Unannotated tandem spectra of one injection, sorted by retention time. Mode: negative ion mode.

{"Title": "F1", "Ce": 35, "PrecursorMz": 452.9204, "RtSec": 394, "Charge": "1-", "ms2": [[156.9906,1000],[158.9887,294],[256.9773,20]]}

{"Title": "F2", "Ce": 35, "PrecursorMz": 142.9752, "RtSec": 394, "ms2": [[57.0343,24],[59.0135,1000],[61.0179,25],[65.0142,48],[83.0501,28],[89.0142,162],[97.0657,23],[99.0449,26],[99.0812,20],[116.0250,92],[125.0605,21]]}

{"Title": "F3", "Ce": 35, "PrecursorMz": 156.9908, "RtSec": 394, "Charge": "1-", "ms2": [[59.0135,1000],[61.0178,56]]}

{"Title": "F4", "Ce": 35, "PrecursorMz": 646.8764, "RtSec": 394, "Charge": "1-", "ms2": [[156.9903,1000],[254.9671,100],[352.9438,122]]}

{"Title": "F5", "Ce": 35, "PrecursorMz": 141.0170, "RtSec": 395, "ms2": [[59.0135,1000]]}

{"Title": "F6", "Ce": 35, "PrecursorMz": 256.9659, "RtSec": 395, "ms2": [[59.0135,1000],[61.0178,24],[156.9905,34],[158.9883,37],[158.9998,131],[178.9831,27]]}

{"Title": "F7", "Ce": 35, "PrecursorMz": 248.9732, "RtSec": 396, "ms2": [[82.0075,29],[82.9322,28],[119.1447,28],[128.9414,32],[130.8277,29],[163.9222,25],[172.8658,27],[189.0261,54],[248.9729,1000]]}

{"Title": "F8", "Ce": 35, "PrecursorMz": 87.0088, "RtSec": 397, "ms2": [[76.0779,238],[87.0083,1000]]}

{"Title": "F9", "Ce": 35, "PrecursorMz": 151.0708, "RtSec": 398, "ms2": [[86.0510,366],[88.0666,1000],[106.0772,907],[133.0597,23],[151.0703,326]]}

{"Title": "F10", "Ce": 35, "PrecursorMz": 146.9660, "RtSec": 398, "ms2": [[61.9880,1000]]}

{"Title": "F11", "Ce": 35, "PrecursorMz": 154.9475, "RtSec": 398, "ms2": [[59.0135,1000],[76.9698,25],[154.9473,226]]}

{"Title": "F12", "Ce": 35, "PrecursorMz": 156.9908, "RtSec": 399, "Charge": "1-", "ms2": [[59.0135,1000]]}

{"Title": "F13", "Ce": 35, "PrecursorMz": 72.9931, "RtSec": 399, "ms2": [[50.7141,391],[62.7651,349],[69.2915,325],[72.9927,1000]]}

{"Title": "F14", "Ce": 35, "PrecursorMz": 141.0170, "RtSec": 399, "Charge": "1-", "ms2": [[59.0135,1000]]}

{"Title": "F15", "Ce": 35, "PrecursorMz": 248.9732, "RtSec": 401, "ms2": [[59.0134,29],[61.9881,54],[75.0085,34],[122.8415,24],[205.1308,31],[248.9727,1000]]}

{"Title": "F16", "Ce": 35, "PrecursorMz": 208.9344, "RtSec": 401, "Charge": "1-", "ms2": [[52.9528,317],[61.9881,609],[68.9955,743],[92.1050,298],[92.9954,561],[103.0623,323],[112.9854,317],[137.9055,309],[154.9468,1000],[162.9305,318],[172.9576,347],[198.9815,326]]}

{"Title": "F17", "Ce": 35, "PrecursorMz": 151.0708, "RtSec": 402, "ms2": [[86.0511,372],[88.0668,1000],[106.0773,926],[133.0600,31],[151.0706,329]]}

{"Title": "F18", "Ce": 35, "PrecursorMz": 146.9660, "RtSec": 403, "ms2": [[61.9880,1000]]}

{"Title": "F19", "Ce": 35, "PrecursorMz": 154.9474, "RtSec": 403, "ms2": [[59.0135,1000],[76.9697,26],[154.9469,248]]}

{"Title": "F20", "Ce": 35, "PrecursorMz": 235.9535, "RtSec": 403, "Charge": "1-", "ms2": [[61.9880,1000]]}

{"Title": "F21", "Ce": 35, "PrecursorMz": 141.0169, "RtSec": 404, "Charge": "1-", "ms2": [[59.0135,1000]]}

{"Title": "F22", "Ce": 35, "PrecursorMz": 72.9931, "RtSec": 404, "ms2": [[50.7141,281],[72.9928,1000]]}

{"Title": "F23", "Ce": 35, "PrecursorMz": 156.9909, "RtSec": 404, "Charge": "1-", "ms2": [[59.0136,1000]]}

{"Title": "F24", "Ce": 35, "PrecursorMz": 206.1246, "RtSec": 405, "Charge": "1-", "ms2": [[59.0135,34],[121.0440,22],[124.1216,1000]]}

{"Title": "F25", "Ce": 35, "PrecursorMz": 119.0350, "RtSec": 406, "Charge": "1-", "ms2": [[59.0136,1000]]}

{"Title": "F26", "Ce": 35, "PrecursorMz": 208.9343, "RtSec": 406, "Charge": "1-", "ms2": [[57.0597,85],[59.0136,130],[61.9881,1000],[68.9955,256],[92.9957,139],[100.9002,75],[112.9853,151],[142.9920,183],[154.9472,302],[178.8552,90]]}

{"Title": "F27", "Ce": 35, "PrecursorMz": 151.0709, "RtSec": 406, "ms2": [[86.0511,348],[88.0667,1000],[106.0773,930],[133.0599,27],[151.0706,333]]}

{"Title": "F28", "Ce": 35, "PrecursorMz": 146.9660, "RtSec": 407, "ms2": [[61.9880,1000]]}

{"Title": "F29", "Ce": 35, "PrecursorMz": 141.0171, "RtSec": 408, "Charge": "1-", "ms2": [[59.0136,1000]]}

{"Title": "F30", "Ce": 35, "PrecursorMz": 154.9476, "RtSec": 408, "ms2": [[59.0135,1000],[76.9698,26],[154.9472,255]]}

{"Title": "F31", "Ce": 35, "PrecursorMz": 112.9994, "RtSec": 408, "ms2": [[68.9954,1000],[112.9989,28]]}

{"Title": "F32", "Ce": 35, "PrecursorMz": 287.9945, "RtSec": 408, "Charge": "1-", "ms2": [[59.0135,1000],[60.0169,157],[124.1214,44],[125.1250,37],[143.9516,26],[144.9517,43],[203.9729,34],[204.9734,82],[214.9136,59],[216.9099,29],[228.9739,65],[232.9241,122],[234.9211,47]]}

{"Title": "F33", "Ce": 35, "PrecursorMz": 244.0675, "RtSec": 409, "ms2": [[61.9880,1000],[186.0767,21]]}

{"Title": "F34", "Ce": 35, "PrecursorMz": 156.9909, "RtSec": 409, "ms2": [[59.0135,1000],[75.0084,25],[96.9759,35]]}

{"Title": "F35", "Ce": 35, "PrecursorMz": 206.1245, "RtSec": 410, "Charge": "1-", "ms2": [[59.0135,35],[124.1215,1000]]}

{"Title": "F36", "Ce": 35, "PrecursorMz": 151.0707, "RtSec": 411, "ms2": [[86.0510,345],[88.0666,1000],[106.0772,934],[133.0596,24],[151.0703,344]]}

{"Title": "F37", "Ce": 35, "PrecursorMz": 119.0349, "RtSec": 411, "ms2": [[59.0135,1000]]}

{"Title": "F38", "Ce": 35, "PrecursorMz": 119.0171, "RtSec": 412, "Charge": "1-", "ms2": [[59.0135,1000]]}

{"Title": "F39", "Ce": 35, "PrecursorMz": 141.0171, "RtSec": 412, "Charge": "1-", "ms2": [[59.0135,1000]]}

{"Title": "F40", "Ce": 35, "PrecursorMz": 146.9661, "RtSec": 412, "ms2": [[61.9880,1000]]}

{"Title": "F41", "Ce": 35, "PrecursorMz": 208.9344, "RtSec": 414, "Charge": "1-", "ms2": [[59.0136,54],[61.9880,392],[68.9954,126],[79.9570,244],[92.9955,46],[100.8507,37],[112.9851,113],[124.0069,1000],[140.0574,36],[142.9922,87],[154.9470,141],[172.9570,51]]}

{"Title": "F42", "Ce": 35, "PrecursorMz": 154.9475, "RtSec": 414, "ms2": [[59.0136,1000],[76.9698,24],[154.9473,197]]}

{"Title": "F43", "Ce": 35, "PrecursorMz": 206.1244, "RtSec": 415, "ms2": [[59.0136,24],[79.9571,254],[124.0071,1000],[124.1216,571]]}

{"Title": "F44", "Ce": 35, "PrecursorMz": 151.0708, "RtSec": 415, "ms2": [[86.0511,333],[88.0668,1000],[106.0774,912],[133.0600,33],[151.0707,350]]}

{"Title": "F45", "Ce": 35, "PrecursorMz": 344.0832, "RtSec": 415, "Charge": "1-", "ms2": [[61.9881,1000],[62.8984,21],[81.8881,21],[124.0069,23],[128.0351,29]]}

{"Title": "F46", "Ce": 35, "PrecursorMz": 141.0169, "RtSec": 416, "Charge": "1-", "ms2": [[59.0136,958],[60.0169,1000]]}

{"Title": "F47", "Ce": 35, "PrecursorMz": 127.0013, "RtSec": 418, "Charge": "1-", "ms2": [[59.0135,1000]]}

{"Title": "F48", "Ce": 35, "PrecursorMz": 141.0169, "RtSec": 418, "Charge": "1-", "ms2": [[59.0136,999],[60.0169,120],[61.0178,1000],[89.0144,28]]}

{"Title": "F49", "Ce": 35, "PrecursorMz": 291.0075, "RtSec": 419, "ms2": [[59.0135,1000],[127.0008,969],[141.0164,491]]}

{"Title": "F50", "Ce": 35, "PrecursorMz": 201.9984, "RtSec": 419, "ms2": [[58.9800,627],[59.0137,978],[61.0203,788],[82.0874,555],[108.0445,620],[116.9118,639],[120.0605,1000],[170.1316,664]]}

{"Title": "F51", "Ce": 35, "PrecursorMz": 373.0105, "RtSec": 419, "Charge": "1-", "ms2": [[127.0008,1000],[141.0163,748],[209.0035,50]]}

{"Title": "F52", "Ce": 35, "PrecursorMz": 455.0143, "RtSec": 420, "ms2": [[127.0010,1000],[141.0166,974],[209.0039,120],[223.0196,75],[291.0070,81],[305.0230,30]]}

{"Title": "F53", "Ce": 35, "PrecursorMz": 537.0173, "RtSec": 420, "ms2": [[127.0008,755],[141.0164,1000],[209.0035,148],[223.0192,113],[291.0064,202],[305.0222,96],[373.0096,38]]}

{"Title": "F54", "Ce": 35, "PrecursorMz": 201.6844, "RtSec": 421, "ms2": [[59.0135,1000],[76.9699,180],[93.0957,140],[118.9691,615],[119.0166,617],[152.8860,125],[179.8685,135]]}

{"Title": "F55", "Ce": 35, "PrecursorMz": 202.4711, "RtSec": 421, "ms2": [[59.0135,940],[77.0544,958],[102.9344,313],[119.9202,301],[120.0563,328],[121.0290,1000],[121.0440,976]]}

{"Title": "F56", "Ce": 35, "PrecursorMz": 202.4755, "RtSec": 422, "ms2": [[59.0135,1000],[65.0630,287],[77.0544,537],[121.0292,593],[121.0441,970],[134.9284,256],[138.0770,287]]}

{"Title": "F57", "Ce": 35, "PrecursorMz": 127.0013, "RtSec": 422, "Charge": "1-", "ms2": [[59.0136,1000],[59.0552,63],[60.0169,412],[67.8946,63],[88.8937,59]]}

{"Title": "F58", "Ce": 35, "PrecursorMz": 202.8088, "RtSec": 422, "ms2": [[59.0136,946],[77.0544,571],[88.8681,301],[96.9972,298],[104.9269,290],[113.9000,315],[121.0290,1000],[121.0442,803],[144.8884,430],[201.0435,329]]}

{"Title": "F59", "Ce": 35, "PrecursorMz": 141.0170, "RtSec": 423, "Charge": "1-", "ms2": [[59.0135,1000]]}

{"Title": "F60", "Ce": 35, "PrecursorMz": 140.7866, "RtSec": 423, "ms2": [[59.0135,1000]]}

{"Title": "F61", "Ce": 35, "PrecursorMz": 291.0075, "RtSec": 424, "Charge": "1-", "ms2": [[59.0135,1000],[127.0008,912],[141.0164,380]]}

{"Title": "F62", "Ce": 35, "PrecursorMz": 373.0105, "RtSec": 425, "ms2": [[127.0010,1000],[141.0165,738],[209.0038,50]]}

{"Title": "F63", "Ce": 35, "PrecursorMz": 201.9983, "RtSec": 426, "ms2": [[61.0479,944],[92.0380,1000],[93.9204,945],[183.0899,979]]}

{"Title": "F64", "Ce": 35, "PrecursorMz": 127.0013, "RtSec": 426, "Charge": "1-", "ms2": [[59.0135,1000]]}

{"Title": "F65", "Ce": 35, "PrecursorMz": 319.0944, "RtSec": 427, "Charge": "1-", "ms2": [[79.9570,122],[237.0909,1000]]}

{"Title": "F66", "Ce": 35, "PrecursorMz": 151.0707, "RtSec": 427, "ms2": [[86.0511,400],[88.0667,945],[106.0772,1000],[107.0497,40],[123.0449,35],[123.0558,25],[136.0160,42],[151.0704,283]]}

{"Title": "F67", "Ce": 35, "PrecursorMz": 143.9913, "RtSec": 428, "ms2": [[61.9881,1000]]}

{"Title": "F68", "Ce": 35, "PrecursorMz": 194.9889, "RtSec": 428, "ms2": [[59.0135,294],[68.9954,1000],[101.0016,329],[112.9852,725],[130.9920,24],[154.9471,23],[176.9287,146]]}

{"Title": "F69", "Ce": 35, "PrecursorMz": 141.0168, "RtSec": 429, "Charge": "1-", "ms2": [[59.0135,1000]]}

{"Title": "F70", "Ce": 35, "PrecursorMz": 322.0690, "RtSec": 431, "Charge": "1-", "ms2": [[61.9881,229],[79.9571,124],[106.9805,20],[237.0910,1000],[240.0902,28],[322.0689,139]]}

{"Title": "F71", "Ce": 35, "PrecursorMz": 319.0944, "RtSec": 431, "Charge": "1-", "ms2": [[79.9571,110],[237.0909,1000]]}

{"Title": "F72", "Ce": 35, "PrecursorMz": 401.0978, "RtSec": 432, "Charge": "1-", "ms2": [[79.9572,28],[237.0910,1000],[319.0941,138]]}

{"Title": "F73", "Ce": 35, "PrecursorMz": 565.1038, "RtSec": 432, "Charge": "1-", "ms2": [[141.0164,96],[237.0906,1000],[319.0937,397],[401.0965,30]]}

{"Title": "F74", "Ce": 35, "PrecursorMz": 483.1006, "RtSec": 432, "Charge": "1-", "ms2": [[141.0167,21],[237.0910,1000],[319.0940,233]]}

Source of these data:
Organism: Homo sapiens
Acquired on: Thermo Orbitrap Fusion Lumos Tribrid
Study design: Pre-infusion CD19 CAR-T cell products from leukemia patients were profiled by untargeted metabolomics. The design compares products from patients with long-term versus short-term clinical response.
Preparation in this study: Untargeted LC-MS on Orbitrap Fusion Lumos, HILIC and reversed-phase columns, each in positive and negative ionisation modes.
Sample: method: HILIC negative mode; clinical group: leukemia; material: pre-infusion CD19 CAR-T cells; outcome: Short term responders
Project: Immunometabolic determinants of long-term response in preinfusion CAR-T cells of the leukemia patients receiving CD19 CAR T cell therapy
